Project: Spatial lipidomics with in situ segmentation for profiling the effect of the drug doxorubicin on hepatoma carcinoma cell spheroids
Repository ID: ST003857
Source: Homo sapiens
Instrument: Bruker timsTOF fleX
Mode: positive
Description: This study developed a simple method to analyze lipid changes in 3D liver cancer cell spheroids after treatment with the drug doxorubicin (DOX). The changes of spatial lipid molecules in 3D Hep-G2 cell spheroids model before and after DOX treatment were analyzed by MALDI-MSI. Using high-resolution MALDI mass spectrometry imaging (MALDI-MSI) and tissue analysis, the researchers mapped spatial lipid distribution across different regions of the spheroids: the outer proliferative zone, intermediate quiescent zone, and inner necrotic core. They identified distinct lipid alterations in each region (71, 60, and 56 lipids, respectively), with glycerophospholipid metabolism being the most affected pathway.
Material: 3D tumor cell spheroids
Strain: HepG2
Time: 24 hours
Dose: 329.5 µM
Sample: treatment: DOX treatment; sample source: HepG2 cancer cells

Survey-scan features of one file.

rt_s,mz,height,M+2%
314,527.152,5.4e3,6
314,395.111,8.3e3,-
314,203.050,4.1e3,-
314,273.035,1.1e4,-
315,273.035,1.4e4,-
315,361.967,4.9e3,-
315,760.575,2.0e4,11
315,706.529,4.3e3,10
315,786.590,1.7e4,21
315,732.544,1.7e4,16
315,758.560,1.4e4,-
315,784.572,4.3e3,-
315,730.528,3.9e3,-
315,809.576,3.9e3,-
315,704.514,3.8e3,-
316,782.557,1.0e4,-
316,754.526,8.9e3,-
316,808.572,8.7e3,-
316,780.541,6.1e3,-
317,344.964,2.0e4,-
317,273.035,1.4e4,-
317,357.972,1.3e4,-
317,375.983,7.7e3,-
318,273.035,1.4e4,-
318,395.111,4.5e3,-
320,395.111,6.0e3,5
320,261.084,4.0e3,8
320,239.102,4.8e3,-
320,361.967,9.9e3,8
320,433.233,5.2e3,9
320,344.965,3.8e3,-
320,357.973,6.3e3,15
320,247.084,4.9e3,-
321,381.074,3.9e3,12
321,527.151,6.3e3,5
321,395.111,7.9e3,-
323,273.035,9.3e3,-
324,760.574,1.8e4,12
324,732.544,1.4e4,21
324,758.559,1.1e4,-
324,273.035,1.1e4,-
324,786.590,1.2e4,27
324,361.967,5.1e3,7
324,433.233,3.8e3,-
324,782.557,8.8e3,-
324,754.526,7.4e3,-
324,808.572,6.6e3,-
324,780.541,5.6e3,-
325,395.111,5.3e3,-
325,732.544,1.2e4,-
325,758.559,8.9e3,-
325,761.578,6.7e3,-
325,782.557,1.0e4,29
325,754.526,7.6e3,-
325,780.541,6.3e3,-
326,786.590,1.0e4,-
326,808.572,6.7e3,-
326,273.035,8.9e3,-
327,395.111,7.0e3,-
327,365.125,5.5e3,-
327,261.084,4.0e3,-
328,239.102,3.9e3,-
328,433.233,4.2e3,-
328,184.070,2.1e4,2
328,361.967,8.6e3,-
328,357.973,4.1e3,18
329,457.013,7.6e3,-
329,395.111,6.6e3,4
329,527.151,6.4e3,5
330,273.035,8.3e3,-
331,786.590,1.3e4,-
331,395.111,6.3e3,-
331,758.559,1.3e4,-
331,808.572,7.0e3,-
331,754.526,6.6e3,-
331,780.542,6.1e3,-
332,760.574,1.8e4,12
332,732.544,1.5e4,21
332,782.557,8.1e3,-
332,787.594,6.1e3,21
332,361.967,4.7e3,-
332,273.036,6.5e3,-
333,760.575,1.7e4,-
333,732.544,1.4e4,-
333,786.590,1.3e4,22
333,758.559,1.0e4,-
333,754.526,5.2e3,-
333,780.542,4.1e3,-
334,782.557,7.4e3,-
334,808.572,5.9e3,-
335,395.111,7.0e3,-
335,261.084,3.9e3,5
336,361.967,8.5e3,8
336,247.085,3.9e3,-
336,433.233,3.8e3,-
337,395.111,7.4e3,-
337,527.151,5.7e3,-
337,365.125,4.6e3,-
337,239.102,4.2e3,-
337,273.036,1.8e4,-
338,273.036,1.2e4,-
338,732.544,1.3e4,-
338,786.591,1.1e4,-
338,758.560,1.0e4,-
338,808.572,5.9e3,-
339,780.541,4.9e3,-
339,273.035,1.1e4,-
339,395.111,5.6e3,-
340,760.574,1.8e4,12
340,780.541,5.4e3,-
340,273.036,9.9e3,-
340,782.556,9.0e3,-
340,754.526,7.1e3,25
340,808.572,6.9e3,-
340,395.111,6.0e3,-
340,780.541,5.5e3,-
342,787.594,4.7e3,-
343,457.014,4.9e3,-
343,357.973,4.7e3,11
343,247.085,4.5e3,-
343,395.111,6.3e3,3
343,261.084,4.5e3,-
344,361.967,7.9e3,-
344,357.973,4.7e3,19
344,527.151,4.1e3,6
345,395.111,4.7e3,5
345,247.085,3.9e3,-
345,273.035,1.3e4,3
346,786.590,1.6e4,-
346,758.559,1.5e4,-
346,730.528,4.8e3,-
346,704.513,4.6e3,-
346,706.529,4.1e3,-
346,732.544,1.4e4,-
346,787.594,5.5e3,19
347,808.572,7.2e3,-
347,780.541,6.1e3,-
347,273.036,9.0e3,-
347,395.111,4.7e3,-
347,760.575,1.4e4,-
347,782.557,1.1e4,-
347,754.526,8.2e3,24
349,273.035,8.4e3,-
349,496.715,1.4e4,-
349,382.820,1.3e4,-
349,381.813,8.4e3,-
349,395.111,6.2e3,-
349,457.013,5.0e3,-
349,495.708,4.8e3,-
349,732.544,1.3e4,-
349,786.590,1.2e4,24
349,758.560,1.0e4,-
350,361.967,4.2e3,-
350,273.035,2.1e4,-
350,366.104,1.8e4,-
350,395.111,4.7e3,-
351,365.125,3.9e3,-
351,367.105,4.5e3,-
351,184.070,1.7e4,3
351,361.967,7.7e3,-
351,433.233,4.7e3,-
352,527.152,4.6e3,6
352,395.111,4.2e3,-
353,184.070,1.8e4,-
354,273.036,8.9e3,-
354,273.035,1.2e4,-
354,395.111,5.4e3,-
354,732.544,1.5e4,-
354,758.560,1.2e4,-
354,786.591,1.2e4,29
354,808.572,7.2e3,-
354,780.541,6.6e3,-
354,754.526,6.5e3,-
355,273.036,9.5e3,-
355,395.111,3.9e3,-
356,780.542,6.3e3,-
356,395.111,3.8e3,-
356,784.573,3.8e3,-
356,395.111,5.8e3,-
356,732.544,1.6e4,-
356,782.557,1.2e4,-
356,754.526,9.0e3,26
356,808.572,7.5e3,-
356,780.542,7.0e3,-
357,273.036,1.1e4,-
357,273.036,1.6e4,-
357,786.591,1.5e4,22
357,758.559,1.3e4,-
357,361.967,4.8e3,7
357,760.575,1.7e4,14
357,732.544,1.6e4,18
357,706.529,4.1e3,-
359,366.104,1.5e4,-
359,760.575,1.1e4,12
359,732.544,1.0e4,-
359,361.967,1.0e4,6
359,786.591,8.0e3,21
359,758.560,6.8e3,-
359,433.233,4.4e3,-
359,348.066,4.3e3,-
359,247.085,4.6e3,-
360,367.106,3.9e3,-
361,273.035,1.5e4,-
361,786.590,1.9e4,17
361,760.575,1.8e4,12
361,732.544,1.4e4,-
361,758.560,1.3e4,-
361,808.572,7.8e3,23
361,782.557,7.0e3,-
361,754.526,5.0e3,-
361,395.111,4.4e3,-
361,780.541,4.3e3,-
361,361.967,3.9e3,-
361,706.528,3.8e3,-
362,395.111,6.1e3,-
362,273.035,7.9e3,-
363,366.104,1.1e4,-
363,395.111,4.2e3,-
363,732.544,2.1e4,15
363,760.575,1.9e4,-
363,758.559,1.6e4,-
363,786.590,1.4e4,-
363,754.526,7.5e3,-
363,780.541,6.6e3,-
363,784.571,4.6e3,-
363,730.528,4.4e3,-
363,704.513,4.2e3,-
363,706.529,3.9e3,-
364,273.035,1.2e4,-
364,754.526,8.2e3,26
364,787.594,5.3e3,-
364,782.557,1.1e4,-
364,780.541,6.6e3,-
365,760.575,1.9e4,12
365,732.544,1.7e4,-
365,786.590,1.5e4,-
365,758.560,1.3e4,-
365,784.572,3.8e3,-
365,273.035,1.1e4,-
365,808.572,7.7e3,-
367,261.084,3.9e3,-
367,395.111,4.6e3,-
367,239.102,4.1e3,6
367,361.967,7.8e3,6
367,433.233,3.8e3,-
368,395.111,4.7e3,-
369,273.035,1.8e4,-
369,760.575,1.5e4,-
369,786.590,1.4e4,-
369,758.560,1.0e4,-
369,361.967,4.1e3,-
369,433.233,3.8e3,-
370,273.035,1.2e4,-
371,706.528,3.8e3,-
371,366.104,9.6e3,-
372,732.544,1.2e4,-
372,273.035,8.3e3,-
372,759.563,4.0e3,-
372,782.557,1.2e4,26
372,754.526,8.5e3,22
372,808.572,7.9e3,-
372,780.542,6.9e3,-
373,395.111,5.6e3,-
373,273.035,8.4e3,-
373,759.563,4.9e3,-
373,787.594,6.0e3,-
374,786.590,1.2e4,-
374,732.544,1.2e4,-
374,758.559,9.7e3,-
374,761.578,7.1e3,-
374,706.528,3.8e3,-
374,395.111,7.0e3,4
375,361.967,4.6e3,-
375,273.035,2.0e4,-
376,674.281,5.5e3,-
377,758.560,8.1e3,-
377,733.548,4.3e3,-
377,786.591,1.1e4,21
378,808.572,5.6e3,-
378,732.544,1.0e4,-
378,780.542,4.3e3,-
378,754.526,5.3e3,-
378,360.701,4.8e3,-
378,395.111,4.4e3,-
378,496.715,2.0e4,-
378,382.821,1.8e4,-
378,381.813,1.2e4,-
378,457.014,7.6e3,-
378,495.708,7.0e3,-
378,246.806,4.8e3,-
378,364.810,3.9e3,-
379,273.035,8.1e3,-
379,782.557,7.0e3,-
380,273.036,8.7e3,-
381,395.111,4.7e3,-
381,754.526,7.0e3,-
381,780.541,5.5e3,-
382,732.544,1.3e4,21
382,758.559,1.1e4,-
382,782.557,9.4e3,29
382,808.572,7.2e3,-
382,760.575,1.5e4,12
382,786.590,1.2e4,-
382,273.036,1.1e4,-
383,395.111,6.4e3,-
383,239.102,4.1e3,-
383,361.967,4.7e3,-
383,273.035,1.4e4,-
384,674.281,4.0e3,-
385,366.104,1.8e4,-
385,395.111,4.0e3,-
385,273.035,9.5e3,-
386,786.591,1.2e4,-
386,808.573,6.0e3,27
386,759.563,4.1e3,-
386,758.560,9.2e3,-
386,395.111,5.5e3,3
387,273.035,1.2e4,3
387,496.715,8.4e3,-
387,382.821,7.8e3,-
387,381.813,4.4e3,-
387,760.575,1.4e4,-
387,732.544,1.3e4,24
387,782.557,1.1e4,-
387,754.526,7.4e3,-
387,780.541,4.7e3,-
387,760.575,1.9e4,14
387,732.544,1.8e4,23
387,273.036,1.4e4,-
387,782.557,1.1e4,-
387,758.559,1.0e4,-
387,786.590,9.6e3,-
387,706.529,5.7e3,8
387,754.526,8.1e3,30
387,395.111,4.7e3,-
387,780.541,4.3e3,-
388,496.715,1.4e4,-
388,382.820,1.3e4,-
388,381.813,8.5e3,-
388,495.708,4.3e3,-
388,457.014,6.7e3,-
388,457.014,5.1e3,-
388,395.111,5.0e3,-
389,273.035,8.6e3,-
389,786.591,1.1e4,24
389,758.559,8.3e3,-
389,808.572,6.0e3,-
389,733.548,4.8e3,-
390,754.526,5.5e3,-
390,395.111,4.4e3,-
390,760.575,1.5e4,-
390,361.967,4.8e3,9
390,433.233,4.5e3,-
391,273.036,1.4e4,-
391,361.967,4.6e3,-
393,395.111,5.4e3,5
394,273.036,1.1e4,-
394,758.560,8.3e3,-
394,395.111,4.0e3,-
394,786.591,1.1e4,-
394,782.557,5.9e3,-
394,780.541,5.7e3,-
394,395.111,4.4e3,-
395,732.544,1.6e4,-
395,273.035,9.7e3,-
395,732.544,1.9e4,-
395,782.557,1.3e4,-
395,273.035,1.2e4,-
395,786.590,1.0e4,-
395,758.560,1.0e4,-
395,754.526,8.5e3,-
395,706.529,7.1e3,9
395,788.604,4.7e3,13
395,810.586,4.2e3,27
396,395.111,6.7e3,5
396,283.066,4.0e3,-
396,382.820,7.6e3,-
396,381.813,5.7e3,-
396,496.715,5.4e3,-
397,273.035,1.2e4,2
397,808.572,7.3e3,-
397,780.541,5.6e3,-
398,273.035,1.1e4,-
398,783.560,4.9e3,-
400,273.035,1.5e4,-
400,361.967,4.8e3,-
401,395.111,6.1e3,-
401,527.152,4.8e3,-
402,273.035,1.4e4,-
402,786.591,1.3e4,-
402,361.967,5.1e3,-
404,760.575,2.2e4,15
404,732.544,1.9e4,26
404,782.557,1.3e4,-
404,758.560,1.0e4,-
404,706.529,7.0e3,12
404,755.529,4.3e3,-
404,788.604,4.1e3,14
404,273.035,1.1e4,-
404,382.821,5.5e3,-
